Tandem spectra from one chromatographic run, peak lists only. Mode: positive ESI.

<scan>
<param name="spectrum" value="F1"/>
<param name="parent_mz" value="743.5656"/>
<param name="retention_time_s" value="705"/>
<mz>117.096 157.112 186.135 215.161 351.243 380.271 389.269 409.288 409.790 438.311 438.815 447.317 467.334 496.354 496.864 503.347 505.361 506.363 525.882 563.410 583.427 621.451 679.503 737.541 740.038 740.281 740.545 740.881</mz>
<height>407 425 774 586 447 637 572 751 397 892 439 659 999 814 534 369 518 352 538 425 461 642 491 644 453 469 947 397</height>
</scan>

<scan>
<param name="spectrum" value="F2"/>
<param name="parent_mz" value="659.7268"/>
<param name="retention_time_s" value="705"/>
<mz>221.016 226.970 346.227 352.134 373.174 388.094 407.285 410.291 415.948 425.970 431.302 446.808 474.004 474.662 482.850 504.847 527.375 533.365 545.390 547.402 576.912 584.404 598.969 605.903 613.423 649.113 651.602 659.727</mz>
<height>162 122 121 129 111 109 111 147 122 109 121 179 129 109 137 220 112 114 119 208 112 112 177 136 134 124 129 999</height>
</scan>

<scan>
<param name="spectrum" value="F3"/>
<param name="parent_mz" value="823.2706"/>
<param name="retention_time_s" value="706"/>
<mz>117.098 129.082 216.148 233.124 247.105 248.836 287.858 331.220 359.243 388.258 439.299 474.263 496.353 496.397 525.376 555.896 563.411 575.418 670.463 678.996 686.807 744.878 745.213 745.559 759.888 774.904 775.224 823.275</mz>
<height>75 75 151 83 84 76 88 76 71 73 71 75 74 73 80 71 115 71 83 87 95 133 121 72 134 186 77 999</height>
</scan>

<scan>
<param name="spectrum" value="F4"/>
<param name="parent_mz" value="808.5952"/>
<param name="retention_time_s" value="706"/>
<mz>165.109 209.145 223.149 249.184 328.235 347.216 351.738 431.804 467.821 496.363 504.848 511.346 554.884 619.432 626.446 637.571 670.988 739.068 740.805 744.877 745.239 745.555 759.560 759.894 760.226 760.567 761.236 808.598</mz>
<height>99 51 60 73 54 67 55 52 51 63 50 85 53 62 53 60 51 62 53 105 53 75 76 463 204 116 53 999</height>
</scan>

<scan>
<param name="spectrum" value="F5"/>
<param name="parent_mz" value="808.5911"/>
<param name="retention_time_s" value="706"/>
<mz>172.116 194.131 249.176 409.286 409.784 429.211 438.808 446.301 467.330 475.830 482.329 496.437 504.347 525.881 540.376 569.416 591.404 611.942 744.876 745.542 759.554 759.890 760.223 760.571 760.900 781.545 802.736 808.589</mz>
<height>42 38 38 46 56 38 41 53 70 51 61 40 52 47 43 47 50 38 53 57 157 162 122 113 38 48 40 999</height>
</scan>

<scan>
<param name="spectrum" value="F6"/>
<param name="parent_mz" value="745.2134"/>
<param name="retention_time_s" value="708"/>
<mz>175.141 186.131 215.155 351.242 371.261 380.262 380.765 389.267 409.284 409.789 438.307 447.313 448.312 467.327 467.833 496.350 496.856 505.356 525.378 554.394 554.895 563.404 583.416 583.925 679.499 680.496 737.538 745.214</mz>
<height>14 16 12 10 12 32 10 18 23 11 30 23 10 35 18 20 19 19 25 13 13 18 10 11 13 10 17 999</height>
</scan>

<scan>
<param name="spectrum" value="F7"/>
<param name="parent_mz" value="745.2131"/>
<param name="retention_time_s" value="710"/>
<mz>117.095 331.226 351.240 380.263 389.268 409.286 409.784 429.302 438.307 438.810 447.309 467.329 467.830 496.353 496.857 505.356 525.375 525.869 545.390 554.401 554.901 555.405 563.407 583.421 621.446 679.495 737.537 745.214</mz>
<height>11 12 11 10 22 23 17 12 37 32 18 28 20 32 21 22 18 15 11 17 16 10 11 16 17 13 16 999</height>
</scan>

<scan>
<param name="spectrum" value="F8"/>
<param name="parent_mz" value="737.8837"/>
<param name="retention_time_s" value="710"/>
<mz>117.096 157.111 186.135 215.155 233.187 294.948 313.209 322.214 380.262 381.264 389.265 409.282 409.789 438.308 438.814 447.311 467.334 467.832 496.349 516.383 524.366 525.374 525.878 554.391 563.399 583.420 612.940 735.534</mz>
<height>430 414 289 269 298 307 626 307 850 303 834 678 432 369 287 310 689 384 527 276 289 999 411 531 382 468 278 282</height>
</scan>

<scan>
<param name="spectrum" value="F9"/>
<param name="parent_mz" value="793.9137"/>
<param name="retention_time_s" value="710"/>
<mz>285.183 331.217 335.904 337.213 380.263 395.267 424.794 438.313 447.307 453.305 467.325 482.336 496.848 511.343 511.863 569.393 598.428 627.961 729.280 740.300 744.872 745.209 745.471 745.550 745.880 746.219 749.736 793.914</mz>
<height>49 40 40 48 50 64 45 65 62 47 104 66 42 49 81 55 74 46 48 45 358 433 66 324 75 125 44 999</height>
</scan>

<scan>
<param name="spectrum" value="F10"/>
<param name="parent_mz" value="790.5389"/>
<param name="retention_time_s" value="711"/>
<mz>117.093 175.141 251.028 337.223 380.267 381.221 395.264 395.767 409.287 425.301 453.317 453.803 482.342 489.379 489.423 496.364 540.371 554.182 577.872 612.449 725.544 744.880 745.212 745.385 745.545 745.883 746.212 746.547</mz>
<height>129 65 53 90 93 63 80 55 74 68 57 114 107 55 54 61 87 54 59 57 56 939 999 81 595 255 135 58</height>
</scan>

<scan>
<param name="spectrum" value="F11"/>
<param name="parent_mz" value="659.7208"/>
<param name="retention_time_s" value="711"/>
<mz>150.107 158.973 255.067 260.165 302.715 313.226 322.219 365.744 366.226 387.938 432.290 438.310 445.294 467.335 468.322 477.356 493.355 496.849 497.856 518.841 534.940 541.369 548.236 549.393 570.887 612.447 657.970 659.725</mz>
<height>63 67 64 116 70 62 71 64 64 65 63 90 63 63 68 63 74 113 81 63 72 77 102 85 82 110 74 999</height>
</scan>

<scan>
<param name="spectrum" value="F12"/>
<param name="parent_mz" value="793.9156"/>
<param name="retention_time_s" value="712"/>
<mz>117.101 277.862 337.736 343.743 344.201 351.242 380.262 395.272 402.273 424.794 438.306 447.305 460.319 467.332 540.401 540.876 583.433 744.881 745.212 745.546 745.873 746.212 751.529 768.552 769.489 788.582 791.276 793.914</mz>
<height>51 31 32 34 31 41 31 51 30 48 49 35 43 51 32 43 49 107 387 452 110 44 32 31 37 32 33 999</height>
</scan>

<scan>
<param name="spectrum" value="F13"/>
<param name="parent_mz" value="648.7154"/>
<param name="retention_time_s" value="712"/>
<mz>104.095 158.971 186.130 197.087 207.150 215.149 226.911 248.176 322.227 374.254 380.266 402.282 415.954 439.290 460.324 480.820 504.340 519.348 533.038 539.363 574.427 583.449 620.455 641.438 641.973 645.477 645.724 648.714</mz>
<height>100 105 102 99 106 117 97 103 117 103 106 162 105 102 99 109 113 100 96 117 97 133 128 100 120 99 177 999</height>
</scan>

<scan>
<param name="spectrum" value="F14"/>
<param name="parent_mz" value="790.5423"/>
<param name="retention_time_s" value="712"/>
<mz>117.095 173.127 221.015 389.259 409.289 419.277 422.282 424.296 438.303 438.809 453.310 482.327 495.835 496.344 511.361 555.406 563.400 623.455 706.500 720.177 744.878 745.214 745.550 745.643 745.883 746.210 746.571 788.925</mz>
<height>55 68 63 58 74 55 51 47 74 57 85 92 51 65 80 66 55 49 47 47 700 999 719 49 295 179 108 59</height>
</scan>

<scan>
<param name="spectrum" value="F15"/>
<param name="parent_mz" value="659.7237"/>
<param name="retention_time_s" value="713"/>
<mz>113.067 117.111 157.135 158.972 233.187 263.186 294.178 321.714 338.733 366.923 429.372 445.966 454.305 455.312 460.841 467.328 489.333 496.865 502.027 516.377 518.344 525.377 541.376 547.393 628.445 650.484 653.433 659.724</mz>
<height>62 60 60 114 116 63 63 75 65 63 86 63 95 63 59 64 106 87 73 79 64 103 102 103 74 64 66 999</height>
</scan>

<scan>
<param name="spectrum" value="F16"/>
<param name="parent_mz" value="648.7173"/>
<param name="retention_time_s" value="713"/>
<mz>179.129 313.209 315.205 336.223 365.257 395.280 403.257 417.286 419.279 431.810 451.838 458.339 488.678 491.341 497.871 498.350 511.360 511.861 569.911 575.418 583.415 583.935 597.420 612.923 621.446 644.439 645.095 648.714</mz>
<height>85 76 83 98 89 82 85 84 90 81 79 88 79 82 81 81 91 79 91 92 84 77 112 81 83 83 89 999</height>
</scan>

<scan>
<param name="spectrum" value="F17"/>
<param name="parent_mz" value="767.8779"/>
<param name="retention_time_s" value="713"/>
<mz>118.105 158.972 329.264 393.287 439.208 496.895 533.361 720.884 725.862 730.507 739.459 744.785 744.882 745.214 745.313 745.547 745.747 745.881 746.157 746.225 763.877 764.225 764.565 764.905 765.317 765.858 766.027 766.296</mz>
<height>73 65 66 62 64 60 56 57 57 57 73 74 676 899 80 999 70 391 70 159 62 85 224 97 72 57 57 70</height>
</scan>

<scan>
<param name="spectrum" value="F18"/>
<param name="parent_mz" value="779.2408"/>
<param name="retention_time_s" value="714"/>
<mz>117.097 186.140 221.021 243.073 244.178 281.857 351.245 375.258 438.305 448.328 451.817 460.333 467.325 488.366 517.349 538.707 554.392 612.421 652.432 666.435 696.508 734.036 759.554 759.888 759.901 760.235 776.299 779.239</mz>
<height>77 85 60 60 73 66 62 59 113 92 71 106 186 59 63 60 63 73 59 67 66 90 113 100 150 128 73 999</height>
</scan>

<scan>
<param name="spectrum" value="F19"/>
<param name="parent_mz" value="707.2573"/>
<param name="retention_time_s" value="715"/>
<mz>172.114 173.109 188.115 205.959 230.991 238.919 270.182 331.721 345.719 373.249 395.265 441.189 467.815 475.327 476.317 525.370 526.113 526.861 540.875 569.410 619.353 621.923 635.446 654.480 671.251 704.928 705.531 707.260</mz>
<height>137 147 141 152 190 143 139 173 139 139 164 139 147 147 158 147 143 137 154 175 143 139 160 143 312 166 145 999</height>
</scan>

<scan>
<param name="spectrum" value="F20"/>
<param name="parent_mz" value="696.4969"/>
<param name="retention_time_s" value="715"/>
<mz>124.948 187.043 352.233 392.247 426.309 430.960 431.976 446.311 461.328 472.993 475.830 497.839 505.346 512.864 531.700 540.390 565.414 568.384 570.481 598.412 621.670 649.186 657.285 680.779 692.751 693.753 693.992 696.503</mz>
<height>125 118 115 118 114 130 127 117 115 143 258 122 112 122 112 118 175 115 130 125 120 117 138 125 235 183 211 999</height>
</scan>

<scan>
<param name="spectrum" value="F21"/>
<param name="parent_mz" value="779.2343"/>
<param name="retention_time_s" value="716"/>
<mz>87.057 101.102 137.107 150.104 166.097 177.059 215.172 228.831 273.205 299.200 306.705 344.244 380.266 409.277 422.306 460.317 496.348 525.377 549.385 603.976 696.247 708.467 735.676 740.767 744.080 759.023 777.051 779.236</mz>
<height>39 70 38 38 40 38 40 45 43 58 37 37 46 62 40 41 38 67 49 38 46 40 39 42 63 47 67 999</height>
</scan>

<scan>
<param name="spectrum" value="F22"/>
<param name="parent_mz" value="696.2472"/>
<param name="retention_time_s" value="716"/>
<mz>115.077 133.101 338.214 411.275 417.287 425.285 453.314 453.822 461.302 481.320 495.007 496.348 509.697 540.415 560.054 562.390 570.863 599.404 610.408 659.710 660.720 663.469 679.000 680.753 681.486 682.218 693.228 696.247</mz>
<height>109 109 110 109 128 109 141 115 110 109 112 122 109 110 114 223 118 120 109 109 110 130 138 157 141 112 176 999</height>
</scan>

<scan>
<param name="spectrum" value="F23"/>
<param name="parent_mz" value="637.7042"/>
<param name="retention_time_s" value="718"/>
<mz>117.096 153.997 163.010 175.141 177.159 196.049 345.262 366.251 373.254 402.771 409.289 439.301 460.323 489.347 496.396 505.119 525.864 531.366 539.864 554.403 569.398 569.794 582.889 583.427 603.935 609.390 612.456 637.706</mz>
<height>159 205 240 150 181 157 169 152 297 178 316 152 171 176 155 162 147 188 174 164 245 164 155 166 159 181 164 999</height>
</scan>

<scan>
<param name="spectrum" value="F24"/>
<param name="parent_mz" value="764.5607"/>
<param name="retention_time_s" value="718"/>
<mz>186.131 197.125 264.198 329.207 331.210 351.910 408.270 409.277 410.299 429.299 496.851 525.386 554.416 622.447 679.486 695.989 725.048 729.750 744.880 745.206 745.326 745.541 745.872 746.552 760.564 761.072 763.037 764.558</mz>
<height>42 40 41 38 43 39 56 55 41 54 59 84 47 46 49 39 72 49 211 293 54 143 100 47 56 38 47 999</height>
</scan>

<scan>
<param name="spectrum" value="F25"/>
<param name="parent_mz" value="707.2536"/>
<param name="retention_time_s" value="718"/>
<mz>133.098 184.889 313.209 351.246 370.999 381.255 395.257 410.271 421.946 438.811 468.326 468.828 476.310 482.335 490.331 496.351 528.364 532.875 541.362 554.878 555.407 648.134 656.018 670.464 670.722 689.720 694.981 707.254</mz>
<height>126 91 135 98 95 83 85 96 112 143 91 87 86 92 85 92 87 95 91 90 107 100 90 93 86 106 85 999</height>
</scan>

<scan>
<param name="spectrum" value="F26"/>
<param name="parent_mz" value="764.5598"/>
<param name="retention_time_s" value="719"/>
<mz>117.096 157.109 157.139 158.970 380.267 380.764 409.283 409.782 438.804 447.311 467.331 467.836 505.352 525.377 525.883 563.392 583.918 613.933 621.441 728.340 737.524 744.516 744.872 745.215 745.544 745.878 760.901 764.561</mz>
<height>35 34 33 30 69 30 46 33 32 55 42 34 49 65 62 55 38 31 62 36 33 53 140 237 78 44 44 999</height>
</scan>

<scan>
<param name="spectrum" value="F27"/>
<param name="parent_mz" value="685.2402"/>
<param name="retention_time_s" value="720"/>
<mz>81.074 234.097 255.168 343.245 350.223 405.264 415.779 424.278 432.296 463.977 488.997 496.348 513.047 540.901 563.398 563.893 569.400 597.438 635.093 648.455 648.961 649.462 670.658 671.240 672.234 681.999 682.239 685.241</mz>
<height>85 94 87 96 89 87 107 83 90 115 85 122 88 102 91 109 112 98 84 104 84 96 84 126 83 149 88 999</height>
</scan>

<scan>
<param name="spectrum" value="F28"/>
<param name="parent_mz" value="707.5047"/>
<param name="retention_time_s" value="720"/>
<mz>100.102 117.102 157.109 177.125 277.203 316.680 322.394 351.251 389.773 397.923 460.805 461.808 467.328 470.660 489.338 497.354 511.349 512.385 513.353 548.380 577.399 605.907 607.408 693.224 696.227 705.509 705.838 707.506</mz>
<height>106 144 114 112 144 107 119 109 119 120 107 106 180 111 120 107 172 114 134 138 119 109 115 144 122 111 120 999</height>
</scan>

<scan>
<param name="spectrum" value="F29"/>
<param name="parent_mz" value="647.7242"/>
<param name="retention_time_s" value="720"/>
<mz>158.973 177.025 186.138 209.132 255.170 261.141 313.214 343.225 345.220 353.898 373.249 384.165 409.285 431.806 431.953 467.357 471.320 476.327 489.339 493.349 496.865 519.350 528.039 533.042 612.447 613.954 620.422 644.699</mz>
<height>532 489 934 597 740 532 834 848 812 546 726 518 999 554 554 510 560 597 733 503 834 568 949 639 805 525 618 568</height>
</scan>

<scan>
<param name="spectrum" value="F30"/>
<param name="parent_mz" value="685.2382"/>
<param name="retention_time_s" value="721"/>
<mz>289.016 309.867 343.238 347.219 365.232 381.255 395.271 395.752 417.278 419.291 425.781 456.210 479.350 483.343 504.350 518.357 533.867 555.379 636.460 648.711 661.825 666.749 667.601 670.725 681.505 682.145 682.840 685.238</mz>
<height>97 108 105 100 152 91 189 92 101 112 95 104 93 107 105 121 108 156 91 158 112 91 97 116 97 91 117 999</height>
</scan>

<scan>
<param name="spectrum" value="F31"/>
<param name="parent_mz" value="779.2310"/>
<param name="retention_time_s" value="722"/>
<mz>117.094 158.970 175.140 371.249 373.758 380.265 402.274 409.279 409.791 431.297 438.307 438.803 447.315 460.319 467.330 489.342 496.355 518.368 525.880 554.905 603.431 605.428 750.527 759.542 773.463 775.571 777.703 779.230</mz>
<height>21 19 25 20 23 30 31 30 28 43 29 19 20 27 33 27 23 24 26 24 19 21 20 23 19 20 18 999</height>
</scan>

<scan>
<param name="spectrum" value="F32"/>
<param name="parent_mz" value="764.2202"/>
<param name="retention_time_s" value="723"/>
<mz>117.097 175.139 313.206 351.239 371.260 389.267 409.283 438.304 438.808 439.313 447.315 467.325 496.350 505.350 525.368 554.395 563.392 583.911 621.448 670.472 679.485 680.491 696.499 737.519 744.869 745.203 760.869 764.221</mz>
<height>35 41 26 34 25 29 49 70 33 27 31 37 33 25 27 37 34 25 31 29 25 24 36 37 38 35 25 999</height>
</scan>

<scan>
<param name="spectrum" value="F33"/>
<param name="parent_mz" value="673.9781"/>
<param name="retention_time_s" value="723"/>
<mz>117.096 226.993 259.151 300.837 330.203 395.758 401.796 426.304 429.788 447.394 454.330 474.320 490.321 537.038 541.359 551.396 591.422 619.123 621.450 627.436 634.432 637.691 650.623 666.771 670.952 671.245 671.739 673.974</mz>
<height>275 212 193 204 190 206 195 237 190 204 198 193 184 228 193 231 228 204 201 195 190 198 193 237 190 206 209 999</height>
</scan>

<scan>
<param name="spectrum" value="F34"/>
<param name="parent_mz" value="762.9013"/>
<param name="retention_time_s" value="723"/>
<mz>117.096 175.141 233.185 313.211 313.709 371.258 381.257 389.268 409.280 438.305 438.806 447.311 467.322 467.835 496.348 496.848 505.368 525.369 525.873 554.395 563.404 632.948 641.459 641.962 679.488 680.495 729.038 759.878</mz>
<height>560 350 332 382 501 314 320 999 685 362 311 872 489 329 708 486 400 403 661 489 421 326 380 338 373 341 308 664</height>
</scan>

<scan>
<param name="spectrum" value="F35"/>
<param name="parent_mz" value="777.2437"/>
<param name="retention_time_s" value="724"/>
<mz>117.095 179.122 186.128 313.218 351.239 373.248 380.256 390.270 409.277 431.287 438.802 447.303 461.334 467.327 467.824 489.337 491.334 496.339 525.375 547.378 554.387 605.432 605.932 665.487 723.529 743.538 744.047 775.229</mz>
<height>715 726 622 759 600 573 742 546 737 786 639 906 682 633 633 999 568 502 579 628 508 502 628 628 666 551 819 644</height>
</scan>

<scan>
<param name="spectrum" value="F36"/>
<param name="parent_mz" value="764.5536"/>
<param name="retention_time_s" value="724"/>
<mz>175.137 313.211 342.232 351.234 380.758 389.263 409.279 409.783 410.294 438.304 438.800 447.309 448.316 467.325 496.344 496.853 505.352 516.858 525.366 525.899 583.413 621.437 679.480 722.006 737.534 744.874 745.211 764.554</mz>
<height>16 21 19 17 25 31 41 17 17 30 38 21 18 40 20 17 23 16 18 20 21 23 17 18 16 18 31 999</height>
</scan>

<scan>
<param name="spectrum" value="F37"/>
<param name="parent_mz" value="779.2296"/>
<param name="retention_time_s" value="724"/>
<mz>117.096 157.130 273.177 313.204 335.726 345.245 357.054 373.248 373.751 438.303 447.300 489.837 505.350 525.365 583.403 612.432 621.448 661.488 665.471 666.461 674.621 721.792 775.216 776.580 779.227</mz>
<height>36 20 22 31 22 20 21 38 24 46 22 36 23 26 20 20 21 21 31 20 23 21 22 23 999</height>
</scan>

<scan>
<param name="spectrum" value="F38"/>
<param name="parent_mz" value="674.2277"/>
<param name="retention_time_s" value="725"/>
<mz>230.994 267.184 348.125 374.739 380.260 427.166 454.650 463.309 473.991 482.324 482.839 502.345 511.370 518.690 525.361 540.401 554.890 562.381 590.411 635.468 637.795 638.805 659.455 664.380 670.718 670.960 671.717 674.226</mz>
<height>164 125 123 132 118 221 119 145 206 125 132 119 164 123 125 119 119 189 121 119 140 121 137 123 125 206 221 999</height>
</scan>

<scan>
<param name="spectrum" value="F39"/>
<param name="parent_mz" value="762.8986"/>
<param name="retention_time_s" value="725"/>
<mz>175.139 273.193 322.215 371.256 380.260 409.278 437.310 438.301 438.804 447.313 458.324 467.323 467.824 496.346 496.847 505.352 524.375 525.368 525.879 554.390 554.898 563.394 583.417 583.919 679.484 727.516 737.527 759.536</mz>
<height>388 414 421 675 815 621 364 845 692 531 374 688 661 999 732 544 358 494 795 621 361 454 685 351 892 484 548 351</height>
</scan>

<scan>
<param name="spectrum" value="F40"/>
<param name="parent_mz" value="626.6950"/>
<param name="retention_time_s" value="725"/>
<mz>104.956 221.011 236.040 257.138 265.069 289.041 322.224 409.275 411.287 417.284 424.294 433.301 438.304 440.694 467.347 488.829 502.349 504.339 563.439 569.903 603.443 611.287 613.077 621.365 623.400 624.098 624.405 626.691</mz>
<height>102 111 116 125 104 109 109 116 146 104 104 109 104 106 139 116 111 107 135 104 104 114 113 142 246 121 274 999</height>
</scan>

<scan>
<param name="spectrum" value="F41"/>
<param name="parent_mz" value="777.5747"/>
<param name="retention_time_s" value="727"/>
<mz>157.110 208.145 274.193 322.715 335.206 373.247 375.249 408.275 431.292 433.295 438.298 467.329 489.852 496.338 496.853 506.358 518.361 525.366 547.387 549.374 576.396 621.452 625.435 707.031 723.511 743.508 758.064 774.662</mz>
<height>410 420 415 425 451 430 410 394 461 528 963 927 394 599 538 466 507 435 999 451 768 430 497 415 430 440 451 420</height>
</scan>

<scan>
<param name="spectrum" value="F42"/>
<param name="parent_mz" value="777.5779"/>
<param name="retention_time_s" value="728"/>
<mz>97.073 117.094 177.129 267.196 306.702 323.212 331.238 351.236 371.246 380.258 380.774 402.278 409.278 460.316 467.325 489.341 518.360 547.376 563.400 584.398 607.423 692.500 737.517 744.012 744.037 753.838 773.986 774.629</mz>
<height>394 494 399 444 414 389 479 706 434 686 409 757 596 565 565 863 701 626 444 999 399 469 484 429 600 389 414 459</height>
</scan>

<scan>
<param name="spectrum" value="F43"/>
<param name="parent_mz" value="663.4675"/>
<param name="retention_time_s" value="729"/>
<mz>90.992 108.089 147.110 255.070 321.218 321.973 373.244 374.739 409.290 421.253 438.315 461.817 518.877 525.873 533.358 533.872 547.388 548.370 548.891 576.395 596.412 598.427 641.481 648.706 649.223 656.487 659.389 663.468</mz>
<height>135 142 131 172 144 155 176 129 133 135 138 131 131 245 129 129 161 146 129 131 144 129 148 165 183 142 144 999</height>
</scan>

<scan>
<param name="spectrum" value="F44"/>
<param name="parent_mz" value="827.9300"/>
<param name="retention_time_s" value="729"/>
<mz>159.147 298.991 322.220 323.062 366.248 417.280 447.307 453.812 475.307 475.355 505.845 511.377 532.853 583.903 595.509 649.446 764.207 764.893 765.218 778.585 778.901 779.226 779.568 779.888 794.245 811.537 825.591 827.930</mz>
<height>123 119 112 102 103 105 102 109 123 187 102 102 109 109 118 112 126 142 105 107 472 335 440 248 110 116 109 999</height>
</scan>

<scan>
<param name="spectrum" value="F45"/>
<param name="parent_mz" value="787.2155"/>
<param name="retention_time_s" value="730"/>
<mz>215.155 245.123 315.196 401.270 417.939 512.376 576.391 642.483 669.452 681.200 710.243 717.169 744.301 745.209 745.886 746.195 760.535 763.361 764.218 764.552 764.891 765.222 765.396 765.554 765.684 766.303 771.539 772.943</mz>
<height>84 82 75 82 79 98 78 96 85 89 83 88 76 87 80 91 78 74 408 999 553 286 83 104 79 87 78 83</height>
</scan>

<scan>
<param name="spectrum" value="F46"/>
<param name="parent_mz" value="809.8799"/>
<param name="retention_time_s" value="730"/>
<mz>145.092 157.125 210.117 234.183 247.839 424.285 478.494 482.841 502.336 540.396 554.392 641.461 732.998 763.776 764.224 764.557 764.882 765.043 765.223 765.547 765.588 765.894 766.157 766.217 766.569 805.789 806.150 806.257</mz>
<height>95 146 94 90 112 102 95 132 99 90 91 187 90 114 389 999 996 91 605 231 180 94 90 92 109 95 90 94</height>
</scan>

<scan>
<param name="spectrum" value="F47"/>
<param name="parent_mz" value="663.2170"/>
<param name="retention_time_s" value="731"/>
<mz>117.097 137.113 259.189 277.200 291.238 340.221 389.265 403.307 438.298 440.974 446.310 452.314 497.070 534.295 539.343 539.380 546.059 547.374 548.882 583.907 586.394 623.423 641.204 642.428 658.286 658.959 661.401 663.218</mz>
<height>101 102 112 92 95 99 116 98 105 112 111 93 112 109 93 98 109 105 116 147 99 119 95 93 152 108 101 999</height>
</scan>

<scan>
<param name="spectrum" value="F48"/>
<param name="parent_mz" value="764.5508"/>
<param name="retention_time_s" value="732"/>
<mz>117.097 322.211 331.222 342.228 351.235 371.247 380.260 389.265 409.279 409.786 438.305 438.806 447.313 467.322 468.327 496.342 496.847 505.349 525.366 525.866 554.384 563.390 612.928 641.460 679.480 732.761 737.530 764.552</mz>
<height>24 13 14 19 24 12 17 17 20 15 12 15 24 48 14 16 15 13 20 11 14 19 12 11 23 17 30 999</height>
</scan>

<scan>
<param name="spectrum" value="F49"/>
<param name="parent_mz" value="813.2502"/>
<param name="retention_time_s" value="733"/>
<mz>158.130 267.182 316.216 373.243 395.258 409.278 409.788 429.324 438.307 438.805 460.315 547.898 570.394 583.407 764.214 764.547 764.882 764.984 765.220 765.556 765.893 766.140 769.545 769.866 790.650 799.692 807.401 813.251</mz>
<height>105 103 101 171 150 208 102 89 162 90 93 90 110 115 460 765 693 114 416 281 99 105 94 92 97 102 109 999</height>
</scan>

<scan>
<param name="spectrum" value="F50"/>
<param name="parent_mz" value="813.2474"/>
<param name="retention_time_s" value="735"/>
<mz>117.096 197.123 365.250 371.238 396.262 409.285 419.270 438.304 483.345 483.834 525.365 625.944 710.489 731.962 763.044 764.218 764.547 764.881 765.214 765.534 765.575 765.891 772.165 777.262 783.934 810.425 810.594 813.249</mz>
<height>62 87 72 63 62 61 94 107 67 70 68 61 73 60 70 255 427 441 198 153 63 63 72 72 72 62 69 999</height>
</scan>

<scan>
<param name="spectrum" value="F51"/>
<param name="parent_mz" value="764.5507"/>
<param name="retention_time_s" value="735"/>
<mz>117.095 175.138 186.131 244.172 273.198 342.229 351.238 380.258 380.754 389.265 409.282 438.303 438.802 447.308 467.325 467.829 496.345 496.848 505.347 554.398 554.890 583.411 621.432 728.523 732.757 733.018 737.526 764.551</mz>
<height>16 11 28 16 13 16 12 15 12 21 33 29 13 12 36 26 17 14 14 23 11 17 11 11 14 12 15 999</height>
</scan>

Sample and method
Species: Mus musculus
Instrument: maXis
Time: day after treatment: d14
Treatment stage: Post-treatment
Treatment: drinking water only (control)
Method: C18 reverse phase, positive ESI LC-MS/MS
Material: feces
Repository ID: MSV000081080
